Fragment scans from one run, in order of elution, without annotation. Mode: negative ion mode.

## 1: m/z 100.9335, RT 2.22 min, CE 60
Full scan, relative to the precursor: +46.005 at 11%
100.9337; 100 | 83.9309; 17 | 73.0294; 5 | 59.0137; 2 | 60.8886; 1

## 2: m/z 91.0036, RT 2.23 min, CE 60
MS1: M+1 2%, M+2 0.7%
64.3231; 100 | 79.9348; 96 | 66.0342; 95

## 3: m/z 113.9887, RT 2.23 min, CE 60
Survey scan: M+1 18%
68.9958; 100 | 69.9992; 92 | 113.9890; 5

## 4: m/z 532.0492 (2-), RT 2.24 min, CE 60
300.9991; 100 | 249.0410; 68 | 275.0201; 53 | 231.0297; 43 | 145.0297; 37 | 203.0356; 29 | 125.0242; 28 | 123.0092; 25 | 229.0154; 25 | 274.0140; 23 | 173.0248; 23 | 245.0116; 22 | 201.0198; 22 | 201.3169; 20 | 547.9781; 20 | 370.0144; 20 | 585.1899; 19 | 231.9722; 19

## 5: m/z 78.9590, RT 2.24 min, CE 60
78.9591; 100 | 62.9641; 1

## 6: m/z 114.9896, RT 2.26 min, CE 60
68.9958; 100 | 97.9314; 19 | 78.9593; 4 | 114.9903; 2 | 69.9991; 2

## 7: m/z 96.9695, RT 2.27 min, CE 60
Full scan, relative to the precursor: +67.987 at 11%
78.9591; 100 | 96.9698; 9

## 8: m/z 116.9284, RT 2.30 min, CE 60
116.9286; 100 | 99.9259; 89 | 73.0296; 2

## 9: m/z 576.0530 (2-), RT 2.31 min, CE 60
300.9991; 100 | 289.0724; 50 | 275.0205; 38 | 343.0099; 34 | 123.0453; 33 | 382.0265; 27 | 109.0297; 25 | 299.0203; 25 | 125.0244; 22 | 421.0419; 21 | 137.0241; 20 | 315.0142; 17 | 229.0137; 17 | 151.0403; 17 | 299.9911; 16 | 201.0200; 16 | 245.0821; 16 | 159.0455; 13

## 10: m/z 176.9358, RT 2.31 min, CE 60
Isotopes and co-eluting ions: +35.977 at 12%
78.9591; 100 | 158.9253; 9 | 176.9360; 7

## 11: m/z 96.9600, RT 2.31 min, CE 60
78.9591; 100 | 96.9602; 4

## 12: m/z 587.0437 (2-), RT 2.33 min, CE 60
301.0004; 100 | 289.0721; 83 | 275.0190; 81 | 299.0197; 74 | 137.0245; 68 | 96.9697; 65 | 91.4632; 62 | 91.4574; 40 | 109.0298; 31 | 322.9810; 30 | 145.0293; 30 | 297.0001; 27 | 1133.2954; 25 | 245.0822; 24 | 459.7263; 24 | 299.9914; 24 | 419.0607; 23 | 271.0255; 23

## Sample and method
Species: Quercus ilex
MS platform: Thermo Q Exactive Orbitrap
Sample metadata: method: negative mode; time: day 12; material: leaf; treatment: control (watered, not inoculated); chromatography: Reversed phase; ACQUITY UPLC BEH C18 (100 x 2.1mm,1.7um)
Dataset: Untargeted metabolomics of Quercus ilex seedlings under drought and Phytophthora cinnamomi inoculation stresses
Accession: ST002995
